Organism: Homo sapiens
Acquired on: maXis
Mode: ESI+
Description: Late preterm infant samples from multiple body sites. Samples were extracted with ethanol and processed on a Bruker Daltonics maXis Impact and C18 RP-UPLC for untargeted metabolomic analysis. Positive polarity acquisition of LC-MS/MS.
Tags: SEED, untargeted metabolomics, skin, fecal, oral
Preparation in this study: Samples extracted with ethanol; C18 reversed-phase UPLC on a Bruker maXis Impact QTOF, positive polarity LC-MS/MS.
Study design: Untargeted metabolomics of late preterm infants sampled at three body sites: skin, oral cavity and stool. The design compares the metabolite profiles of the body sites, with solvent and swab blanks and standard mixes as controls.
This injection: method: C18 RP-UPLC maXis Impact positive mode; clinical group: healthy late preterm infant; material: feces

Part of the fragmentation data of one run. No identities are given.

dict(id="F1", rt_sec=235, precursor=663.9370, ms2=[(87.050, 15), (89.065, 63), (133.094, 100), (137.067, 10), (155.079, 13), (177.122, 33), (243.136, 12), (287.165, 11), (305.175, 11), (349.203, 12), (393.233, 14), (437.261, 19), (481.290, 17), (525.321, 12)])

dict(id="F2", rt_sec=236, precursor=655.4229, ms2=[(87.050, 18), (89.065, 78), (111.050, 9), (113.066, 8), (131.078, 9), (133.094, 100), (137.068, 9), (155.079, 14), (177.123, 29), (243.136, 8), (287.165, 8), (652.383, 26), (652.886, 14), (653.387, 10)])

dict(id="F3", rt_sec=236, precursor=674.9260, ms2=[(87.049, 14), (89.065, 63), (111.051, 10), (133.093, 100), (155.080, 14), (177.122, 38), (243.136, 9), (287.166, 9), (305.176, 11), (349.205, 9), (393.234, 13), (437.261, 13), (481.290, 17), (525.318, 9)])

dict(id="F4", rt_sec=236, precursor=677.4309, ms2=[(87.049, 14), (89.065, 61), (131.078, 10), (133.094, 100), (155.079, 14), (177.122, 34), (287.164, 10), (393.233, 13), (437.262, 14), (481.290, 14), (525.320, 10), (674.398, 69), (674.901, 41), (675.401, 20)])

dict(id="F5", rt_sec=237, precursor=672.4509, ms2=[(87.050, 18), (89.065, 68), (133.094, 100), (137.068, 10), (155.079, 17), (175.107, 9), (177.122, 33), (181.060, 37), (243.136, 9), (305.175, 10), (393.232, 13), (437.261, 16), (481.292, 15), (525.321, 15)])

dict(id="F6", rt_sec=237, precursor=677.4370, ms2=[(87.049, 20), (89.065, 74), (111.050, 11), (113.066, 10), (131.077, 8), (133.094, 100), (137.067, 9), (155.079, 13), (177.123, 31), (181.060, 13), (365.158, 12), (674.397, 25), (674.900, 17), (675.402, 10)])

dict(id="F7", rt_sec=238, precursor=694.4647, ms2=[(87.049, 13), (89.065, 64), (111.051, 11), (133.093, 100), (155.079, 14), (177.122, 41), (287.165, 12), (305.174, 16), (349.204, 20), (393.233, 18), (437.265, 24), (481.291, 22), (525.319, 18), (569.349, 12)])

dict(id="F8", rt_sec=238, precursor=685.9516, ms2=[(87.049, 20), (89.065, 71), (111.049, 9), (133.093, 100), (155.079, 13), (177.123, 32), (239.163, 12), (283.193, 13), (331.193, 12), (349.205, 9), (393.233, 9), (437.261, 17), (481.291, 16), (525.320, 12)])

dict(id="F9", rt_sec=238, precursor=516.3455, ms2=[(73.035, 14), (87.049, 21), (89.065, 78), (102.073, 25), (124.088, 21), (133.094, 100), (177.123, 21), (213.136, 20), (233.091, 14), (281.165, 17), (305.155, 41), (426.228, 23), (437.261, 18), (481.296, 15)])

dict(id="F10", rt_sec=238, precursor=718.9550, ms2=[(87.050, 13), (89.065, 60), (131.078, 10), (133.094, 100), (155.079, 12), (177.122, 39), (261.146, 12), (287.165, 12), (305.176, 15), (349.203, 15), (393.232, 17), (437.262, 19), (481.291, 20), (525.320, 15)])

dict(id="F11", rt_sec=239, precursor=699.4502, ms2=[(87.049, 16), (89.065, 65), (133.093, 100), (134.097, 9), (137.068, 9), (145.058, 14), (155.079, 12), (177.122, 35), (193.133, 16), (211.145, 13), (373.208, 11), (696.412, 29), (696.917, 20), (697.411, 11)])

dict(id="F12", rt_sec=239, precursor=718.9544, ms2=[(87.049, 14), (89.065, 57), (131.078, 10), (133.093, 100), (155.080, 13), (177.122, 45), (239.162, 10), (287.165, 11), (305.175, 12), (349.204, 15), (393.232, 16), (437.262, 17), (481.289, 20), (525.317, 14)])

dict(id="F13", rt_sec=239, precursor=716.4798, ms2=[(87.049, 14), (89.065, 55), (133.093, 100), (155.079, 13), (175.107, 11), (177.122, 43), (283.191, 10), (305.175, 11), (349.203, 13), (393.233, 19), (437.262, 20), (481.290, 24), (525.321, 16), (569.348, 11)])

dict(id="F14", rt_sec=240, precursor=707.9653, ms2=[(87.049, 15), (89.065, 57), (95.055, 9), (133.093, 100), (177.122, 41), (239.160, 9), (243.137, 11), (283.192, 12), (305.175, 11), (349.202, 13), (393.231, 13), (437.261, 17), (481.290, 16), (525.317, 15)])

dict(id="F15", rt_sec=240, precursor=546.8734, ms2=[(80.059, 5), (87.050, 5), (89.065, 38), (102.073, 8), (124.089, 8), (133.093, 52), (134.096, 4), (144.085, 8), (177.122, 27), (221.150, 4), (233.091, 19), (337.124, 100), (338.128, 17), (545.322, 4)])

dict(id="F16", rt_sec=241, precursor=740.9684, ms2=[(87.049, 14), (89.065, 56), (133.093, 100), (155.080, 10), (177.122, 42), (261.146, 10), (287.166, 11), (305.175, 10), (349.203, 14), (393.232, 16), (437.262, 16), (481.289, 19), (525.319, 16), (569.349, 10)])

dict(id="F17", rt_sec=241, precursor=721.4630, ms2=[(87.049, 14), (89.065, 59), (111.050, 8), (133.093, 100), (155.079, 13), (175.107, 8), (177.122, 44), (287.165, 8), (437.260, 10), (481.290, 10), (525.321, 10), (718.427, 38), (718.929, 28), (719.429, 14)])

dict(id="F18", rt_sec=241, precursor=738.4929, ms2=[(87.049, 13), (89.065, 55), (133.093, 100), (155.079, 11), (177.122, 44), (221.150, 8), (305.175, 11), (331.193, 8), (349.203, 15), (393.232, 17), (437.260, 18), (481.290, 19), (525.321, 18), (569.349, 14)])

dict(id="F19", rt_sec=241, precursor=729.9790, ms2=[(87.049, 14), (89.065, 59), (133.093, 100), (155.078, 12), (177.122, 40), (211.144, 10), (283.191, 12), (349.204, 11), (373.206, 9), (393.231, 10), (437.261, 14), (481.290, 17), (525.321, 11), (569.349, 10)])

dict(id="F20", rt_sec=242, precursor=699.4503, ms2=[(85.034, 21), (89.065, 36), (97.034, 18), (127.046, 38), (133.093, 46), (145.057, 56), (147.125, 18), (165.137, 16), (177.124, 20), (193.134, 100), (211.146, 64), (229.158, 31), (373.207, 49), (696.411, 24)])

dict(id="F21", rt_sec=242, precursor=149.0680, ms2=[(77.044, 17), (95.055, 30), (96.059, 2), (105.041, 100), (106.045, 7), (149.069, 12)])

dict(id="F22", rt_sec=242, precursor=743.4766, ms2=[(87.050, 10), (89.065, 54), (131.077, 9), (133.093, 100), (137.067, 8), (155.079, 9), (177.122, 34), (287.165, 11), (437.259, 10), (481.289, 12), (525.317, 10), (740.439, 37), (740.942, 27), (741.444, 15)])

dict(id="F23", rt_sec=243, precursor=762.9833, ms2=[(87.050, 10), (89.065, 49), (133.093, 100), (155.079, 10), (175.106, 9), (177.122, 39), (283.191, 10), (349.203, 11), (375.224, 10), (393.231, 13), (437.260, 12), (481.289, 13), (525.319, 14), (569.350, 11)])

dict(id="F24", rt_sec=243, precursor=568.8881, ms2=[(89.065, 40), (102.073, 9), (124.088, 8), (133.094, 51), (144.087, 9), (156.089, 100), (157.093, 13), (177.122, 28), (183.102, 18), (239.129, 7), (342.201, 17), (384.213, 51), (385.217, 11), (487.194, 10)])

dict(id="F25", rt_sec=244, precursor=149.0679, ms2=[(77.044, 22), (78.047, 2), (95.054, 40), (96.062, 2), (105.042, 100), (106.043, 12), (149.068, 15)])

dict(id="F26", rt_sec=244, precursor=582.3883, ms2=[(73.033, 12), (80.060, 17), (87.050, 13), (89.065, 72), (102.074, 21), (124.087, 31), (133.093, 100), (146.104, 11), (155.108, 11), (177.122, 37), (246.993, 26), (469.181, 9), (487.198, 22), (579.299, 10)])

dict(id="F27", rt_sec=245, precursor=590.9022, ms2=[(73.033, 7), (80.061, 10), (87.047, 9), (89.065, 55), (102.074, 18), (107.056, 8), (124.088, 17), (133.093, 100), (144.085, 16), (155.107, 12), (177.122, 37), (221.150, 10), (307.188, 9), (589.341, 9)])

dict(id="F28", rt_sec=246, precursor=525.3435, ms2=[(87.049, 15), (89.065, 80), (102.074, 11), (111.051, 22), (113.065, 15), (133.094, 100), (137.066, 12), (144.087, 13), (155.078, 12), (177.121, 28), (213.136, 16), (428.342, 33), (429.346, 11), (523.314, 13)])

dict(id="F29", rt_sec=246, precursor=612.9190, ms2=[(87.049, 15), (89.065, 69), (102.074, 17), (124.089, 15), (133.094, 100), (134.097, 8), (144.084, 12), (146.103, 13), (155.109, 16), (177.123, 49), (221.150, 11), (299.162, 17), (337.124, 7), (611.370, 11)])

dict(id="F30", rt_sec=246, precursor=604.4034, ms2=[(80.061, 17), (87.049, 16), (89.065, 71), (102.074, 30), (124.087, 28), (131.079, 15), (133.093, 100), (146.103, 8), (155.108, 20), (175.106, 9), (177.122, 51), (221.150, 12), (337.127, 12), (602.360, 15)])

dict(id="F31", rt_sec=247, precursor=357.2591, ms2=[(84.086, 100), (105.040, 7), (105.076, 6), (129.110, 53), (130.094, 50), (133.108, 8), (141.063, 6), (147.123, 48), (155.091, 7), (163.084, 11), (165.138, 6), (193.133, 7), (321.235, 29), (357.260, 9)])

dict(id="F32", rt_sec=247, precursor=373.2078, ms2=[(85.034, 24), (97.034, 24), (105.077, 12), (119.092, 14), (133.108, 48), (137.068, 11), (145.058, 11), (147.125, 100), (148.130, 11), (165.136, 20), (175.122, 16), (193.133, 44), (198.080, 12), (211.145, 11)])

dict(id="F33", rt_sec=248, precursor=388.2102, ms2=[(130.073, 20), (146.069, 6), (156.090, 14), (159.098, 3), (175.129, 5), (183.102, 27), (184.086, 100), (185.089, 11), (188.081, 8), (194.072, 3), (211.099, 4), (229.110, 48), (230.112, 7), (240.080, 3)])

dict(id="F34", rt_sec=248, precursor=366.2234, ms2=[(83.066, 4), (95.063, 3), (95.093, 4), (105.040, 5), (110.078, 100), (111.080, 6), (147.125, 11), (149.067, 9), (156.086, 38), (249.124, 5), (302.205, 23), (320.219, 4), (348.214, 8), (366.225, 7)])

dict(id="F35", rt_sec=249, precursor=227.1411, ms2=[(79.060, 23), (91.059, 17), (93.076, 48), (95.056, 21), (95.091, 39), (105.040, 100), (107.056, 17), (107.091, 39), (117.076, 16), (121.108, 15), (135.125, 44), (145.110, 46), (149.069, 64), (163.121, 36)])

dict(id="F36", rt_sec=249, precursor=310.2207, ms2=[(79.060, 9), (85.034, 100), (93.076, 13), (95.057, 5), (107.056, 16), (107.091, 8), (121.108, 8), (131.093, 11), (144.111, 15), (149.106, 9), (251.143, 9), (292.246, 25), (293.248, 7), (310.222, 19)])

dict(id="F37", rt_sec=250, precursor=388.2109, ms2=[(70.071, 26), (112.095, 37), (116.078, 46), (128.115, 24), (130.106, 33), (147.126, 30), (158.103, 31), (175.128, 100), (176.134, 27), (184.087, 58), (193.133, 28), (229.110, 32), (385.269, 72), (386.271, 58)])

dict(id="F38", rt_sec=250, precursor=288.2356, ms2=[(85.035, 100), (86.038, 4), (127.120, 4), (144.111, 12), (229.158, 11), (288.236, 21)])

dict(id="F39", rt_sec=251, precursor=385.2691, ms2=[(70.070, 13), (112.095, 20), (115.094, 11), (116.078, 29), (128.115, 13), (130.105, 14), (147.126, 15), (158.102, 26), (175.130, 100), (193.135, 19), (210.162, 14), (262.197, 13), (308.205, 19), (385.269, 93)])

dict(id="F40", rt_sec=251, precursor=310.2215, ms2=[(81.077, 8), (85.034, 100), (93.076, 13), (105.040, 14), (105.078, 9), (107.056, 14), (107.093, 11), (123.090, 10), (149.107, 19), (163.122, 9), (251.146, 10), (292.247, 18), (308.244, 9), (310.224, 17)])

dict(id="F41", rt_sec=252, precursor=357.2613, ms2=[(84.087, 100), (85.090, 5), (105.077, 5), (129.110, 12), (130.094, 86), (131.097, 6), (133.109, 12), (147.125, 34), (165.137, 5), (193.134, 10), (275.229, 13), (293.241, 18), (321.238, 8), (357.260, 9)])

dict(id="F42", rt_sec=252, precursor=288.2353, ms2=[(85.034, 100), (86.038, 4), (127.121, 4), (144.111, 12), (229.159, 8), (288.234, 18)])

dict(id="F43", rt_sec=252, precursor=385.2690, ms2=[(70.071, 12), (112.094, 17), (116.078, 32), (130.106, 16), (133.109, 11), (147.127, 11), (158.102, 27), (175.130, 100), (193.135, 13), (210.163, 16), (247.102, 10), (262.198, 11), (308.206, 20), (385.270, 94)])

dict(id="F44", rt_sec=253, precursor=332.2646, ms2=[(85.034, 17), (105.041, 26), (135.125, 2), (144.111, 3), (149.069, 100), (150.072, 9), (332.265, 10)])

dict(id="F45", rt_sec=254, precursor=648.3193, ms2=[(149.069, 5), (156.086, 14), (227.127, 11), (309.106, 15), (327.117, 5), (337.126, 33), (394.201, 43), (395.203, 10), (422.197, 5), (549.280, 6), (576.325, 6), (577.281, 7), (620.321, 10), (648.320, 100)])

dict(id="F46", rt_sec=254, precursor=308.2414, ms2=[(85.034, 2), (122.067, 6), (123.076, 3), (136.084, 6), (137.090, 2), (179.141, 10), (192.150, 4), (262.233, 11), (263.235, 2), (272.219, 2), (290.230, 72), (291.232, 13), (308.242, 100)])

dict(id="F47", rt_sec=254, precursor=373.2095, ms2=[(85.034, 30), (91.061, 14), (93.077, 14), (97.035, 23), (105.077, 28), (119.092, 18), (127.045, 21), (133.109, 64), (147.125, 100), (149.068, 17), (154.166, 23), (165.137, 29), (175.123, 28), (193.134, 46)])

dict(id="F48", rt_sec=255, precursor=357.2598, ms2=[(84.086, 100), (85.089, 6), (129.110, 18), (130.094, 74), (147.124, 18), (193.133, 6), (217.171, 14), (235.182, 8), (248.215, 11), (275.228, 27), (293.240, 36), (294.240, 6), (321.236, 7), (339.248, 8)])

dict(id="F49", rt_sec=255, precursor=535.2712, ms2=[(85.034, 22), (97.035, 19), (127.047, 43), (133.108, 32), (145.058, 44), (147.126, 68), (151.084, 13), (165.137, 25), (175.122, 17), (193.134, 100), (194.137, 15), (211.146, 31), (338.171, 12), (355.197, 12)])

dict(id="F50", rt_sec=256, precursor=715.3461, ms2=[(85.034, 20), (97.034, 15), (127.046, 37), (145.058, 82), (147.125, 35), (163.070, 18), (165.137, 19), (175.122, 14), (193.134, 100), (194.137, 13), (211.145, 77), (229.157, 29), (355.196, 36), (373.209, 36)])

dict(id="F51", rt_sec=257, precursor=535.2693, ms2=[(85.033, 28), (109.034, 19), (127.046, 49), (133.108, 27), (136.083, 18), (145.057, 30), (147.125, 92), (165.138, 31), (175.122, 24), (193.133, 100), (211.143, 41), (344.252, 19), (372.250, 62), (373.253, 19)])

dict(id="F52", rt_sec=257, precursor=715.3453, ms2=[(85.034, 20), (126.062, 15), (127.046, 35), (145.057, 77), (147.125, 38), (163.069, 17), (165.136, 22), (175.122, 15), (193.133, 100), (204.099, 45), (211.144, 73), (229.158, 20), (355.196, 38), (373.209, 29)])

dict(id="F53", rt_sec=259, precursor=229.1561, ms2=[(77.045, 11), (91.058, 7), (95.054, 7), (105.040, 100), (106.043, 7), (107.091, 8), (133.110, 8), (149.068, 84), (150.072, 10), (157.109, 9), (165.138, 9), (175.121, 6), (197.023, 7), (215.033, 8)])

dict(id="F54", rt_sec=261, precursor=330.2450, ms2=[(105.039, 22), (121.108, 4), (125.066, 13), (127.119, 4), (145.057, 3), (149.068, 100), (150.071, 6), (155.115, 3), (163.121, 5), (181.132, 3), (191.117, 5), (209.128, 23), (210.131, 3), (277.112, 5)])

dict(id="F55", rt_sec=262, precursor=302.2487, ms2=[(71.090, 3), (85.034, 100), (86.036, 3), (123.123, 2), (144.109, 13), (145.112, 3), (149.069, 2), (159.144, 3), (243.172, 22), (302.249, 23)])

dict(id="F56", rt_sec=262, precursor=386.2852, ms2=[(86.102, 9), (107.093, 7), (111.087, 8), (128.114, 100), (131.094, 8), (135.088, 9), (143.093, 9), (145.112, 14), (149.067, 8), (149.103, 9), (157.111, 10), (191.117, 9), (241.206, 18), (351.251, 7)])

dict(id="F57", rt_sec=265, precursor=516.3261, ms2=[(126.028, 33), (159.125, 11), (199.158, 12), (208.074, 22), (209.143, 12), (213.175, 13), (227.154, 24), (227.191, 11), (319.258, 23), (337.270, 65), (338.273, 19), (462.291, 100), (463.295, 32), (464.293, 8)])

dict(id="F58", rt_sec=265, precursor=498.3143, ms2=[(126.028, 20), (162.120, 8), (199.159, 7), (208.075, 11), (209.142, 6), (213.175, 7), (227.155, 14), (261.123, 100), (262.126, 14), (319.257, 11), (337.271, 27), (338.274, 8), (462.292, 37), (463.295, 10)])

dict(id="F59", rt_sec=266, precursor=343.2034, ms2=[(105.040, 91), (106.041, 8), (133.067, 8), (133.107, 8), (147.125, 7), (151.120, 6), (154.072, 6), (157.108, 7), (163.084, 100), (163.118, 7), (164.088, 11), (165.134, 5), (193.134, 8), (202.070, 12)])

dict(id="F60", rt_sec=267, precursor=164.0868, ms2=[(77.043, 20), (78.047, 2), (95.054, 27), (105.040, 100), (106.044, 6)])

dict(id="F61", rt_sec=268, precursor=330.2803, ms2=[(105.039, 27), (109.107, 3), (121.106, 3), (138.134, 3), (144.145, 13), (149.067, 100), (149.105, 3), (150.071, 6), (166.130, 11), (182.161, 3), (184.142, 38), (185.147, 3), (202.153, 6), (209.128, 9)])

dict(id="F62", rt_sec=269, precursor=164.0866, ms2=[(77.043, 29), (95.054, 38), (105.040, 100), (106.042, 7)])

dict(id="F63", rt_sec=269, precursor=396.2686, ms2=[(84.086, 8), (99.049, 4), (105.039, 20), (109.107, 8), (123.087, 4), (129.106, 4), (145.057, 6), (149.066, 100), (149.104, 4), (150.071, 4), (209.141, 5), (222.159, 6), (394.257, 4), (396.269, 10)])

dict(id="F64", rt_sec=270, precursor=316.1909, ms2=[(81.074, 3), (105.039, 37), (105.074, 2), (106.055, 5), (133.108, 5), (137.065, 2), (147.123, 6), (149.067, 100), (150.070, 10), (151.082, 2), (165.136, 2), (193.132, 4), (212.211, 4), (243.125, 3)])

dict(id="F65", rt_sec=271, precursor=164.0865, ms2=[(77.043, 21), (95.054, 31), (96.057, 2), (105.040, 100), (106.044, 8)])

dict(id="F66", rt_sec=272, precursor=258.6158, ms2=[(77.043, 3), (95.054, 3), (105.039, 100), (106.042, 10), (160.999, 9), (163.083, 35), (164.086, 4), (179.010, 16), (197.021, 29), (198.026, 3), (211.037, 3), (215.033, 48), (216.036, 5), (233.043, 3)])

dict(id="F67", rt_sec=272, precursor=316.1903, ms2=[(81.075, 3), (85.033, 12), (105.039, 37), (105.074, 4), (106.054, 7), (133.108, 8), (147.124, 9), (149.067, 100), (150.070, 13), (165.136, 4), (193.131, 6), (196.106, 4), (227.128, 6), (255.126, 5)])

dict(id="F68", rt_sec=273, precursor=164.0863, ms2=[(77.043, 20), (95.054, 31), (96.058, 2), (105.040, 100), (106.044, 7)])

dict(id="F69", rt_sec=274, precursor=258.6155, ms2=[(77.044, 4), (95.053, 5), (105.039, 100), (106.042, 10), (160.999, 7), (163.083, 32), (164.087, 4), (179.010, 17), (197.021, 25), (198.024, 2), (211.038, 2), (215.033, 42), (216.036, 4), (233.044, 3)])

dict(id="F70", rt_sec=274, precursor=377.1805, ms2=[(105.039, 35), (149.068, 4), (151.036, 4), (160.999, 4), (163.083, 5), (179.009, 13), (191.069, 6), (197.021, 27), (209.078, 11), (215.033, 48), (258.114, 100), (267.124, 4), (295.098, 19), (313.111, 30)])

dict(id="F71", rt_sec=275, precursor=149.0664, ms2=[(77.043, 23), (78.048, 3), (95.053, 33), (96.057, 2), (105.040, 100), (106.042, 7), (149.066, 15)])

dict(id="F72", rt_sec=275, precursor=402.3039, ms2=[(81.074, 8), (85.033, 7), (95.090, 15), (107.090, 7), (121.108, 16), (137.138, 20), (144.108, 13), (155.150, 43), (163.155, 32), (181.167, 9), (199.179, 11), (241.191, 5), (325.215, 8), (402.304, 100)])

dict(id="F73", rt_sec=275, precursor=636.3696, ms2=[(136.082, 19), (144.087, 23), (156.088, 19), (183.100, 61), (184.102, 6), (295.179, 8), (296.188, 6), (307.179, 6), (313.170, 8), (316.180, 15), (330.198, 10), (342.197, 100), (343.200, 24), (636.371, 9)])

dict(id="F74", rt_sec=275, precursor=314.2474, ms2=[(85.033, 49), (95.054, 2), (105.038, 41), (144.109, 7), (149.067, 100), (150.071, 10), (153.078, 2), (153.135, 7), (157.057, 7), (171.144, 3), (209.069, 27), (210.072, 4), (255.172, 11), (314.248, 10)])

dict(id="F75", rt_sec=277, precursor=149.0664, ms2=[(77.044, 17), (95.053, 32), (96.058, 3), (105.040, 100), (106.042, 7), (149.067, 19)])

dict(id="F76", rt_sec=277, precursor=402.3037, ms2=[(81.074, 14), (85.033, 7), (93.073, 6), (95.090, 19), (107.091, 8), (121.106, 16), (137.139, 32), (144.108, 13), (155.150, 36), (163.156, 29), (181.167, 22), (199.178, 22), (241.191, 4), (402.304, 100)])

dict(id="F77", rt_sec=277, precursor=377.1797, ms2=[(105.038, 21), (145.077, 7), (160.998, 10), (179.009, 22), (191.068, 10), (197.021, 39), (197.092, 22), (206.097, 12), (209.078, 11), (215.032, 69), (258.113, 100), (277.087, 10), (295.099, 52), (313.110, 28)])

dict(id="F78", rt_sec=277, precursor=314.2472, ms2=[(85.032, 14), (105.038, 41), (106.043, 3), (144.109, 2), (149.066, 100), (150.070, 13), (209.070, 5), (255.170, 4), (314.247, 5)])

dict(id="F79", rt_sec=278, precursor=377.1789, ms2=[(105.038, 33), (145.077, 10), (163.082, 15), (179.009, 25), (191.068, 10), (197.021, 51), (197.092, 26), (206.097, 13), (209.077, 13), (215.032, 73), (258.113, 100), (277.086, 10), (295.098, 57), (313.110, 30)])

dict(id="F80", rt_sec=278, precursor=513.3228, ms2=[(85.033, 26), (105.075, 5), (119.090, 7), (130.092, 20), (133.106, 7), (144.109, 23), (147.123, 5), (183.074, 5), (189.172, 13), (203.189, 7), (274.123, 6), (333.222, 19), (334.224, 5), (513.323, 100)])

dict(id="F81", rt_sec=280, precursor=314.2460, ms2=[(69.074, 2), (85.032, 100), (86.036, 4), (93.074, 3), (105.038, 16), (107.090, 3), (129.083, 2), (135.122, 7), (144.108, 13), (149.066, 41), (150.069, 4), (153.134, 3), (255.170, 9), (314.246, 19)])

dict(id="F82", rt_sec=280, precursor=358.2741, ms2=[(81.074, 36), (85.032, 21), (95.090, 79), (96.094, 6), (105.039, 19), (111.049, 6), (137.138, 100), (138.141, 7), (144.107, 19), (145.056, 5), (155.149, 49), (163.083, 23), (299.197, 8), (358.274, 96)])

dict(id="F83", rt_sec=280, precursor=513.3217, ms2=[(85.032, 26), (105.074, 7), (119.090, 11), (130.092, 34), (133.108, 10), (144.108, 21), (189.170, 10), (203.187, 7), (213.132, 11), (261.118, 10), (333.222, 26), (369.211, 10), (387.223, 22), (513.322, 100)])

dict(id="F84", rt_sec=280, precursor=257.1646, ms2=[(85.032, 20), (91.058, 4), (95.054, 8), (105.038, 100), (105.074, 9), (106.042, 9), (107.053, 5), (119.090, 7), (144.108, 13), (162.119, 18), (163.082, 40), (164.086, 7), (197.020, 12), (215.031, 20)])

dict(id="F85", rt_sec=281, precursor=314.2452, ms2=[(81.074, 6), (85.032, 84), (93.074, 5), (105.038, 42), (107.090, 6), (123.122, 5), (135.122, 8), (144.107, 9), (147.123, 7), (149.066, 100), (150.069, 10), (151.118, 5), (255.169, 7), (314.245, 17)])

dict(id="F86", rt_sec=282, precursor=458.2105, ms2=[(159.123, 11), (227.092, 11), (253.205, 18), (255.087, 11), (281.104, 17), (285.265, 17), (291.088, 24), (299.115, 19), (309.099, 100), (310.103, 19), (327.111, 38), (401.322, 54), (402.323, 22), (440.200, 30)])

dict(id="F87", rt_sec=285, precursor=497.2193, ms2=[(117.074, 9), (133.106, 5), (157.107, 6), (175.118, 7), (257.124, 3), (259.104, 7), (261.119, 100), (262.123, 11), (317.149, 8), (377.170, 13), (378.174, 3), (437.195, 24), (438.199, 5), (497.218, 27)])

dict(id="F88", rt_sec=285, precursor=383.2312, ms2=[(70.068, 13), (85.032, 12), (95.090, 10), (109.106, 14), (114.059, 8), (116.075, 100), (133.107, 11), (147.122, 8), (173.099, 24), (180.107, 18), (193.128, 9), (222.157, 35), (223.159, 8), (250.154, 10)])

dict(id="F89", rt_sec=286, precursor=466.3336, ms2=[(158.087, 22), (159.122, 12), (199.155, 16), (209.140, 22), (211.155, 12), (213.171, 22), (227.151, 28), (227.187, 12), (319.254, 37), (320.257, 10), (337.265, 79), (338.268, 20), (412.300, 100), (413.304, 31)])

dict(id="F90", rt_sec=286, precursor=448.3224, ms2=[(147.122, 17), (158.087, 39), (159.121, 22), (199.155, 23), (209.140, 36), (211.156, 21), (213.171, 37), (227.151, 41), (227.189, 18), (319.255, 56), (337.264, 100), (338.269, 25), (412.301, 100), (413.304, 29)])

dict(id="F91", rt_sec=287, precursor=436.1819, ms2=[(105.074, 5), (131.090, 10), (133.105, 10), (147.122, 4), (157.107, 8), (175.118, 41), (176.122, 10), (235.141, 76), (236.145, 19), (243.092, 6), (317.148, 20), (377.171, 51), (378.174, 10), (436.182, 100)])
